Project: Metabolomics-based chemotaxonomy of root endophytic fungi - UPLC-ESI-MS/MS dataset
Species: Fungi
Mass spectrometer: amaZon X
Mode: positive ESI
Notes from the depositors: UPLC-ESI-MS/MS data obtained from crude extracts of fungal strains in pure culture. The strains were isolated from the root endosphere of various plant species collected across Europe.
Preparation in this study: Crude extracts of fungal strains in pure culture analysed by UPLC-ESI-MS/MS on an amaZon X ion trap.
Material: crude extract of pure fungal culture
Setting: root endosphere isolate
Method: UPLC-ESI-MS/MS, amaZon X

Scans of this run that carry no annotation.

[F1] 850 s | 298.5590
  114.022 | 31
  117.111 | 13
  119.146 | 24
  125.114 | 14
  140.022 | 35
  157.116 | 55
  167.022 | 100
  175.052 | 29
  184.142 | 4
  197.074 | 2
  213.147 | 52
  241.116 | 27
  243.084 | 26
  253.183 | 40
  255.959 | 55
  268.329 | 97
  270.271 | 10
  279.186 | 32
  280.056 | 60

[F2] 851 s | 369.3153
  145.085 | 14
  161.132 | 20
  173.030 | 14
  175.153 | 17
  185.130 | 13
  187.120 | 38
  199.140 | 28
  201.111 | 16
  203.086 | 19
  213.137 | 20
  215.153 | 31
  217.118 | 15
  219.113 | 19
  227.183 | 41
  228.179 | 21
  229.190 | 59
  231.218 | 19
  241.161 | 15
  245.118 | 43
  253.100 | 14
  255.172 | 40
  267.101 | 16
  269.194 | 52
  270.202 | 34
  271.186 | 19
  273.137 | 14
  281.166 | 25
  307.182 | 20
  309.177 | 26
  313.151 | 26
  323.219 | 100
  324.147 | 25
  324.337 | 24
  349.346 | 19
  351.264 | 70
  352.255 | 17

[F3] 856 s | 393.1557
  113.117 | 15
  148.960 | 100
  149.979 | 16
  166.972 | 17
  173.053 | 2
  177.147 | 2
  239.043 | 8
  259.776 | 4
  260.055 | 19
  260.298 | 5
  261.031 | 10
  267.089 | 3
  268.096 | 4
  268.333 | 2
  278.190 | 2
  279.039 | 60
  279.871 | 8
  280.142 | 3
  281.137 | 28
  335.191 | 5
  348.261 | 3
  364.241 | 3

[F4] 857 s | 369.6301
  110.959 | 9
  159.072 | 20
  161.095 | 17
  185.159 | 11
  189.238 | 20
  199.139 | 17
  201.072 | 11
  203.219 | 11
  227.119 | 47
  228.147 | 10
  229.165 | 33
  230.144 | 13
  231.077 | 17
  241.080 | 28
  253.061 | 12
  259.066 | 18
  267.150 | 11
  269.166 | 34
  270.227 | 13
  271.157 | 12
  272.919 | 13
  273.124 | 16
  279.115 | 9
  281.165 | 25
  293.116 | 12
  306.178 | 12
  313.145 | 10
  321.970 | 13
  323.302 | 27
  324.319 | 100
  325.361 | 28
  332.197 | 10
  336.803 | 10
  341.928 | 12
  351.248 | 30
  352.064 | 11

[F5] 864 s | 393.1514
  113.072 | 13
  149.032 | 100
  150.085 | 5
  166.993 | 37
  168.007 | 3
  173.160 | 3
  211.166 | 4
  225.161 | 7
  239.104 | 3
  251.031 | 3
  259.906 | 11
  260.154 | 6
  260.821 | 13
  267.089 | 7
  267.321 | 4
  268.143 | 36
  269.232 | 6
  278.800 | 8
  279.085 | 40
  279.913 | 9
  281.145 | 24
  282.105 | 5
  285.175 | 4
  307.116 | 3
  309.118 | 7
  321.257 | 5
  323.206 | 3
  333.173 | 4
  335.216 | 5
  348.161 | 3
  352.253 | 4
  373.155 | 6
  373.395 | 4
  374.181 | 4
  375.358 | 3
  376.340 | 3

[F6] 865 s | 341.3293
  109.143 | 18
  121.149 | 11
  123.159 | 14
  133.073 | 10
  135.055 | 13
  147.110 | 9
  154.191 | 8
  155.123 | 38
  163.193 | 18
  177.169 | 13
  187.123 | 13
  189.120 | 8
  191.064 | 16
  199.144 | 9
  200.173 | 11
  203.198 | 13
  209.233 | 6
  215.193 | 7
  217.101 | 16
  229.146 | 11
  231.180 | 40
  233.151 | 8
  234.144 | 7
  245.146 | 13
  255.168 | 14
  257.258 | 12
  271.200 | 26
  285.187 | 13
  294.928 | 8
  303.380 | 12
  304.301 | 100
  305.219 | 13
  321.144 | 6
  322.326 | 79
  323.355 | 22
  324.261 | 7

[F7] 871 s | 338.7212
  109.110 | 7
  121.128 | 6
  122.979 | 7
  135.147 | 13
  137.041 | 9
  139.129 | 7
  149.097 | 10
  149.991 | 4
  151.169 | 5
  156.191 | 5
  163.138 | 7
  167.132 | 4
  170.159 | 7
  172.990 | 4
  177.115 | 5
  184.124 | 5
  185.102 | 5
  198.235 | 6
  207.053 | 5
  210.240 | 5
  215.231 | 6
  219.240 | 7
  223.171 | 7
  226.171 | 5
  231.209 | 4
  233.286 | 8
  237.088 | 5
  254.280 | 7
  275.241 | 4
  282.312 | 5
  296.228 | 7
  302.046 | 7
  303.289 | 100
  319.281 | 7
  321.309 | 74
  322.298 | 14

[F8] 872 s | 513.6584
  223.117 | 6
  256.293 | 8
  259.211 | 5
  283.188 | 6
  315.077 | 4
  326.936 | 5
  327.214 | 3
  335.210 | 4
  339.255 | 6
  341.236 | 5
  378.791 | 5
  381.088 | 3
  397.280 | 6
  405.209 | 7
  413.333 | 7
  416.178 | 6
  429.349 | 10
  436.179 | 3
  441.305 | 5
  451.226 | 4
  451.960 | 4
  458.364 | 5
  459.259 | 4
  463.371 | 4
  467.260 | 5
  469.285 | 6
  476.024 | 7
  477.379 | 13
  479.359 | 100
  493.575 | 4
  494.275 | 7
  494.448 | 5
  495.321 | 33
  496.215 | 16
  496.499 | 5
  497.325 | 7

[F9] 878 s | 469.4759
  172.142 | 13
  203.125 | 21
  215.182 | 10
  229.265 | 12
  240.866 | 26
  257.114 | 12
  267.239 | 10
  270.991 | 17
  283.159 | 13
  288.214 | 11
  300.054 | 15
  308.272 | 19
  325.046 | 10
  330.128 | 27
  357.025 | 13
  370.044 | 28
  373.209 | 11
  383.084 | 10
  410.272 | 10
  413.127 | 27
  422.342 | 18
  427.158 | 18
  429.216 | 14
  432.505 | 14
  433.103 | 14
  434.055 | 12
  438.242 | 10
  440.337 | 12
  441.305 | 11
  449.242 | 14
  450.305 | 36
  451.331 | 100
  451.992 | 21
  452.416 | 44
  453.346 | 33
  462.804 | 11

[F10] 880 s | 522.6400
  264.192 | 7
  279.233 | 10
  283.098 | 16
  295.273 | 9
  296.311 | 13
  297.299 | 9
  298.322 | 100
  299.309 | 22
  320.210 | 11
  335.261 | 11
  365.206 | 9
  367.143 | 13
  377.158 | 10
  379.264 | 8
  381.244 | 8
  391.282 | 11
  392.381 | 7
  407.302 | 7
  433.279 | 9
  441.114 | 8
  443.522 | 7
  461.283 | 8
  464.308 | 8
  465.295 | 18
  476.341 | 7
  477.371 | 14
  478.399 | 9
  479.359 | 19
  482.175 | 12
  502.680 | 8
  503.335 | 19
  504.419 | 21
  505.218 | 19
  505.531 | 9
  506.402 | 8
  507.400 | 7

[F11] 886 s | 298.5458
  151.116 | 94
  197.959 | 58
  213.022 | 54
  213.221 | 14
  224.845 | 25
  240.204 | 10
  250.865 | 100
  252.209 | 23
  256.176 | 16
  266.239 | 11
  270.321 | 79
  278.744 | 99
  279.067 | 35
  280.192 | 21

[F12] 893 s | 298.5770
  112.147 | 100
  154.990 | 98
  200.114 | 35
  238.178 | 78
  266.178 | 51
  270.272 | 54
  279.079 | 16

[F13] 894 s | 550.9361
  265.185 | 2
  285.231 | 2
  298.352 | 100
  299.269 | 11
  300.339 | 3
  313.264 | 2
  341.305 | 3
  347.155 | 2
  393.100 | 2
  396.460 | 4
  404.054 | 2
  405.052 | 3
  419.196 | 7
  425.167 | 5
  439.326 | 2
  447.282 | 3
  463.361 | 2
  465.229 | 6
  489.437 | 5
  504.336 | 2
  504.964 | 5
  505.332 | 12
  506.361 | 4
  508.866 | 2
  531.397 | 5
  532.427 | 3
  533.343 | 4
  534.316 | 3
  534.986 | 4
  535.378 | 29

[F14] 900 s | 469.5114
  161.126 | 13
  176.936 | 11
  189.172 | 11
  217.180 | 11
  257.043 | 10
  259.167 | 14
  265.211 | 10
  283.066 | 31
  284.091 | 9
  286.038 | 19
  289.158 | 9
  306.193 | 12
  311.206 | 10
  328.160 | 17
  335.020 | 14
  359.110 | 10
  370.119 | 10
  384.295 | 9
  401.187 | 11
  406.196 | 9
  409.267 | 15
  413.200 | 28
  417.491 | 9
  422.366 | 25
  423.337 | 11
  425.224 | 12
  432.870 | 11
  433.209 | 10
  434.145 | 10
  435.109 | 12
  449.345 | 11
  450.268 | 10
  450.969 | 17
  451.294 | 100
  452.400 | 13
  467.356 | 10

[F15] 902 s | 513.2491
  203.238 | 9
  255.142 | 84
  256.214 | 22
  270.116 | 8
  283.164 | 18
  284.200 | 10
  327.175 | 52
  328.352 | 9
  353.064 | 9
  366.239 | 9
  367.195 | 12
  371.165 | 10
  372.271 | 9
  373.200 | 8
  383.268 | 8
  390.305 | 11
  409.385 | 9
  411.158 | 8
  422.393 | 9
  441.224 | 9
  443.281 | 18
  452.366 | 12
  457.248 | 13
  465.910 | 11
  466.156 | 9
  467.362 | 21
  468.377 | 15
  470.269 | 17
  477.342 | 40
  478.323 | 20
  493.297 | 22
  493.975 | 16
  494.247 | 14
  495.310 | 100
  496.312 | 34
  505.084 | 8

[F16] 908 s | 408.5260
  170.119 | 3
  188.130 | 4
  212.103 | 5
  213.104 | 3
  226.158 | 30
  227.105 | 7
  240.190 | 15
  241.196 | 3
  242.106 | 7
  254.165 | 4
  255.127 | 5
  266.199 | 3
  268.123 | 33
  269.144 | 5
  280.201 | 4
  281.148 | 3
  282.235 | 6
  283.133 | 5
  294.200 | 4
  308.218 | 6
  310.177 | 5
  322.236 | 10
  336.217 | 7
  338.345 | 4
  350.268 | 100
  351.267 | 22
  352.259 | 6
  363.308 | 9
  364.258 | 36
  365.317 | 8
  366.288 | 90
  367.255 | 20
  380.266 | 31
  381.245 | 12
  390.285 | 23
  391.267 | 16

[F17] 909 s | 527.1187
  197.031 | 13
  198.920 | 3
  213.044 | 8
  226.984 | 3
  255.105 | 100
  256.142 | 13
  257.143 | 3
  271.247 | 3
  283.259 | 6
  289.114 | 3
  293.131 | 4
  323.332 | 3
  327.157 | 29
  328.142 | 9
  338.171 | 4
  393.180 | 2
  399.351 | 3
  415.206 | 4
  443.324 | 5
  445.311 | 3
  457.344 | 2
  466.360 | 5
  467.129 | 4
  469.218 | 4
  472.335 | 3
  481.293 | 4
  482.323 | 5
  484.158 | 2
  490.409 | 2
  491.367 | 8
  492.365 | 3
  508.381 | 9
  509.093 | 18
  509.372 | 16
  510.424 | 11
  525.450 | 4

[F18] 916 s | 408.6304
  149.092 | 9
  195.120 | 19
  212.094 | 13
  213.149 | 12
  226.155 | 37
  240.139 | 18
  266.145 | 9
  268.071 | 21
  269.088 | 10
  281.139 | 13
  283.202 | 11
  284.180 | 9
  287.192 | 12
  294.168 | 9
  295.326 | 15
  308.137 | 10
  310.162 | 11
  313.180 | 12
  323.273 | 12
  347.219 | 13
  350.221 | 65
  351.242 | 30
  352.266 | 12
  362.848 | 11
  363.305 | 100
  364.293 | 37
  366.270 | 83
  367.325 | 11
  377.223 | 8
  378.325 | 14
  380.257 | 58
  389.141 | 33
  390.266 | 36
  390.987 | 13
  391.261 | 48
  392.354 | 11

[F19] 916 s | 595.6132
  213.087 | 2
  214.149 | 2
  246.084 | 3
  255.064 | 18
  271.067 | 17
  313.148 | 100
  314.169 | 10
  315.185 | 2
  495.181 | 2
  509.155 | 9
  537.307 | 3
  551.264 | 3
  576.475 | 2
  577.172 | 3
  577.359 | 2
  584.362 | 2

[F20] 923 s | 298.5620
  113.083 | 14
  163.114 | 11
  180.145 | 13
  185.959 | 32
  254.116 | 25
  268.124 | 31
  270.327 | 41
  279.068 | 100
  279.249 | 28
  282.737 | 5

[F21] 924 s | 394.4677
  134.122 | 100
  135.091 | 7
  252.137 | 5
  282.208 | 10
  295.217 | 2
  308.232 | 3
  322.214 | 25
  323.244 | 38
  324.212 | 5

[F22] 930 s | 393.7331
  199.107 | 9
  211.101 | 9
  213.139 | 3
  225.128 | 4
  227.114 | 4
  239.152 | 3
  241.109 | 3
  249.153 | 4
  251.145 | 6
  267.167 | 29
  268.165 | 100
  269.165 | 46
  270.108 | 5
  283.224 | 5
  291.204 | 3
  297.275 | 3
  309.187 | 7
  323.244 | 3
  324.252 | 2
  335.254 | 14
  375.274 | 8

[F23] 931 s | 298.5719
  141.022 | 74
  189.145 | 22
  210.918 | 4
  251.021 | 31
  253.137 | 63
  256.272 | 44
  260.991 | 100
  261.259 | 9
  268.241 | 98
  281.209 | 25

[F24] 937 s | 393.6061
  134.128 | 5
  171.143 | 2
  195.072 | 3
  197.056 | 3
  199.112 | 7
  202.149 | 2
  209.073 | 3
  211.060 | 9
  212.192 | 3
  212.996 | 2
  227.097 | 5
  241.105 | 4
  249.171 | 6
  251.092 | 6
  253.091 | 4
  255.191 | 3
  263.159 | 2
  265.228 | 3
  267.156 | 21
  268.123 | 100
  269.147 | 38
  270.095 | 5
  280.991 | 2
  283.254 | 3
  284.124 | 2
  297.193 | 3
  309.199 | 12
  322.177 | 5
  323.245 | 8
  324.204 | 3
  335.253 | 25
  336.199 | 6
  375.274 | 7
  376.246 | 3
  377.149 | 4

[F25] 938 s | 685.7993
  273.053 | 28
  330.991 | 36
  371.148 | 100
  372.366 | 20
  383.303 | 67
  387.241 | 48
  405.139 | 30
  415.269 | 50
  429.234 | 79
  430.241 | 23
  453.366 | 20
  463.116 | 21
  489.303 | 25
  513.209 | 28
  515.490 | 45
  602.428 | 52
  612.209 | 26
  614.022 | 23
  616.276 | 38
  616.712 | 29
  617.696 | 39
  618.434 | 42
  625.367 | 19
  626.397 | 36
  629.235 | 64
  639.741 | 36
  655.584 | 23
  665.835 | 57
  666.551 | 90
  669.397 | 31
  671.491 | 24
  675.772 | 81
  681.272 | 37
  681.680 | 42
  683.358 | 91
  683.554 | 26

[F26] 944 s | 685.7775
  256.987 | 8
  258.991 | 10
  301.222 | 11
  329.155 | 7
  371.155 | 16
  387.233 | 36
  405.268 | 7
  409.119 | 9
  427.304 | 10
  429.211 | 100
  430.271 | 20
  431.294 | 26
  513.343 | 8
  515.287 | 36
  561.331 | 8
  575.466 | 7
  587.303 | 12
  597.327 | 8
  611.335 | 59
  612.372 | 28
  613.338 | 12
  613.533 | 13
  615.452 | 30
  616.478 | 15
  617.433 | 26
  618.409 | 12
  626.211 | 8
  640.242 | 11
  641.359 | 14
  647.392 | 27
  648.410 | 12
  649.300 | 30
  668.343 | 9
  681.448 | 19
  683.280 | 51
  683.452 | 12

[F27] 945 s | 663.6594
  405.268 | 4
  481.282 | 3
  489.346 | 8
  495.258 | 29
  496.234 | 16
  497.326 | 2
  543.374 | 7
  544.344 | 2
  549.296 | 4
  551.333 | 77
  552.269 | 30
  553.276 | 4
  607.330 | 100
  608.303 | 22
  645.392 | 3
  661.438 | 7

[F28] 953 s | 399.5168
  124.083 | 9
  147.048 | 28
  148.982 | 11
  164.043 | 10
  170.053 | 10
  198.932 | 33
  216.936 | 28
  219.107 | 9
  228.207 | 10
  269.176 | 10
  281.295 | 10
  283.148 | 16
  296.224 | 21
  297.283 | 13
  299.104 | 100
  302.116 | 11
  311.240 | 62
  315.187 | 10
  329.215 | 8
  330.012 | 12
  339.179 | 14
  341.217 | 59
  342.276 | 8
  354.776 | 15
  355.137 | 18
  356.135 | 10
  356.710 | 9
  362.275 | 11
  372.192 | 12
  375.678 | 13
  379.279 | 14
  380.362 | 12
  381.290 | 25
  382.241 | 15
  383.070 | 14
  397.357 | 22

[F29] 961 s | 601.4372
  224.252 | 2
  273.059 | 2
  309.132 | 3
  313.122 | 2
  314.334 | 2
  327.163 | 3
  343.164 | 2
  349.156 | 69
  350.190 | 13
  351.210 | 3
  362.678 | 4
  415.161 | 6
  433.177 | 5
  435.270 | 6
  444.024 | 3
  444.990 | 2
  445.248 | 3
  455.301 | 3
  459.277 | 3
  462.834 | 2
  467.205 | 5
  471.287 | 4
  487.301 | 4
  517.391 | 3
  534.303 | 2
  543.363 | 2
  545.386 | 8
  553.266 | 3
  555.806 | 3
  559.233 | 2
  563.379 | 4
  582.367 | 5
  583.404 | 3
  599.401 | 100

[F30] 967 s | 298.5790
  113.151 | 77
  129.020 | 14
  184.195 | 100
  195.166 | 3
  212.209 | 30
  253.020 | 64
  254.209 | 26
  262.085 | 43
  280.866 | 44
  281.336 | 23
  282.335 | 23
  292.677 | 15
  296.272 | 67

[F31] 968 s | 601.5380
  247.071 | 23
  265.252 | 17
  283.132 | 17
  327.040 | 17
  330.220 | 17
  349.147 | 71
  350.205 | 13
  352.936 | 21
  389.150 | 11
  391.206 | 14
  398.306 | 13
  405.215 | 50
  415.130 | 54
  433.263 | 59
  457.085 | 13
  459.239 | 38
  460.322 | 11
  460.523 | 20
  474.537 | 13
  483.348 | 23
  503.426 | 12
  528.314 | 12
  529.245 | 11
  533.322 | 23
  538.310 | 15
  542.383 | 21
  542.836 | 12
  543.474 | 32
  555.318 | 14
  557.107 | 15
  564.376 | 19
  582.451 | 34
  583.328 | 49
  584.262 | 39
  585.352 | 27
  599.480 | 100

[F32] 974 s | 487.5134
  155.065 | 18
  173.147 | 19
  179.116 | 17
  185.897 | 17
  208.959 | 30
  245.085 | 24
  259.197 | 30
  264.110 | 59
  286.960 | 24
  305.092 | 56
  305.214 | 20
  309.049 | 27
  315.151 | 32
  317.996 | 24
  331.116 | 18
  334.210 | 29
  355.098 | 25
  360.160 | 29
  385.205 | 25
  390.085 | 19
  399.145 | 20
  419.716 | 18
  429.260 | 100
  430.336 | 23
  431.216 | 18
  433.326 | 59
  439.782 | 32
  441.162 | 51
  442.272 | 20
  444.726 | 21
  445.270 | 31
  460.056 | 19
  468.269 | 17
  470.271 | 27
  471.066 | 44
  471.488 | 51

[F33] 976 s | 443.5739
  145.034 | 20
  149.053 | 14
  155.076 | 20
  173.099 | 22
  231.211 | 15
  261.076 | 100
  275.076 | 25
  308.799 | 16
  311.069 | 21
  315.076 | 55
  317.173 | 23
  340.241 | 16
  343.777 | 18
  345.146 | 19
  353.053 | 16
  358.347 | 22
  363.199 | 32
  367.143 | 17
  367.961 | 20
  371.171 | 38
  374.223 | 14
  375.897 | 16
  383.269 | 17
  384.232 | 33
  385.293 | 81
  386.265 | 16
  387.190 | 32
  397.432 | 15
  398.219 | 18
  399.153 | 78
  400.256 | 17
  408.930 | 23
  425.227 | 48
  426.427 | 33
  427.301 | 36
  441.285 | 15

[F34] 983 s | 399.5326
  142.108 | 8
  147.072 | 48
  149.027 | 16
  164.071 | 8
  173.982 | 8
  193.229 | 14
  198.988 | 60
  217.045 | 24
  229.026 | 7
  230.280 | 10
  233.117 | 8
  234.897 | 8
  270.107 | 10
  296.275 | 24
  299.133 | 100
  300.157 | 14
  311.223 | 47
  317.057 | 9
  327.343 | 21
  328.206 | 24
  329.259 | 54
  330.257 | 8
  331.107 | 20
  341.088 | 14
  341.384 | 11
  342.257 | 9
  343.173 | 8
  350.303 | 9
  352.302 | 11
  353.096 | 9
  354.321 | 8
  355.305 | 8
  379.459 | 11
  380.156 | 8
  381.221 | 32
  397.242 | 8

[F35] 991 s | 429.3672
  146.893 | 4
  147.081 | 8
  167.001 | 4
  195.007 | 4
  205.114 | 5
  214.137 | 5
  217.165 | 6
  229.012 | 4
  245.133 | 5
  256.243 | 4
  260.785 | 3
  261.132 | 20
  273.140 | 4
  301.019 | 13
  303.181 | 3
  309.257 | 42
  310.255 | 15
  311.276 | 100
  313.253 | 3
  315.057 | 10
  324.338 | 8
  345.164 | 5
  359.874 | 4
  360.158 | 4
  367.342 | 6
  371.217 | 19
  372.302 | 6
  373.277 | 4
  383.163 | 18
  384.270 | 5
  409.178 | 5
  409.402 | 4
  410.358 | 10
  411.195 | 9
  412.253 | 5
  427.335 | 12

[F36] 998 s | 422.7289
  133.070 | 2
  134.106 | 49
  135.073 | 7
  146.952 | 3
  148.140 | 12
  149.080 | 3
  190.136 | 3
  195.138 | 5
  210.142 | 2
  239.108 | 4
  252.128 | 3
  261.182 | 2
  266.159 | 3
  296.204 | 9
  297.199 | 3
  308.151 | 2
  321.113 | 8
  322.211 | 13
  336.225 | 100
  337.248 | 40
  338.253 | 6
  341.289 | 3
  350.269 | 6
  351.316 | 5
  375.069 | 3
  377.182 | 10
  378.237 | 4
  405.240 | 3
  406.175 | 2

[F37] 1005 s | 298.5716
  121.074 | 8
  170.084 | 32
  183.173 | 7
  194.989 | 9
  221.178 | 34
  226.116 | 13
  241.178 | 28
  254.270 | 17
  268.292 | 100
  270.334 | 61
  271.020 | 14
  279.209 | 43
  281.085 | 36
  282.303 | 46

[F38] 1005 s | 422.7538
  134.103 | 28
  148.120 | 11
  149.081 | 3
  195.079 | 3
  296.213 | 5
  322.262 | 10
  323.122 | 2
  336.240 | 100
  337.205 | 28
  338.239 | 8
  350.313 | 8
  351.278 | 7
  364.239 | 2
  377.111 | 4
  377.311 | 3

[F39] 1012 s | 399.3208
  147.076 | 78
  163.974 | 12
  164.180 | 12
  182.209 | 10
  197.157 | 11
  199.009 | 73
  201.052 | 17
  217.085 | 66
  227.174 | 26
  230.081 | 15
  241.053 | 10
  251.116 | 14
  256.229 | 17
  281.174 | 12
  283.174 | 14
  285.017 | 26
  295.209 | 11
  296.253 | 17
  299.128 | 100
  300.210 | 10
  311.031 | 10
  311.310 | 42
  335.273 | 10
  341.201 | 70
  342.397 | 22
  343.210 | 10
  353.198 | 16
  355.287 | 10
  356.193 | 12
  370.284 | 23
  380.173 | 38
  381.115 | 18
  381.398 | 12
  382.329 | 16
  387.178 | 12
  397.356 | 26

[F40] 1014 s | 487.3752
  174.987 | 26
  177.015 | 20
  201.132 | 22
  215.031 | 15
  231.083 | 15
  232.108 | 17
  264.149 | 36
  277.167 | 14
  287.095 | 14
  289.169 | 14
  305.085 | 100
  315.093 | 30
  345.132 | 14
  367.255 | 14
  369.206 | 22
  377.212 | 20
  413.190 | 14
  425.298 | 17
  426.441 | 17
  429.271 | 83
  430.358 | 15
  431.231 | 20
  437.277 | 13
  439.264 | 16
  440.087 | 19
  440.297 | 17
  441.264 | 43
  442.222 | 19
  443.349 | 24
  446.335 | 15
  467.262 | 31
  468.292 | 31
  469.102 | 28
  470.297 | 28
  471.240 | 58
  485.323 | 94
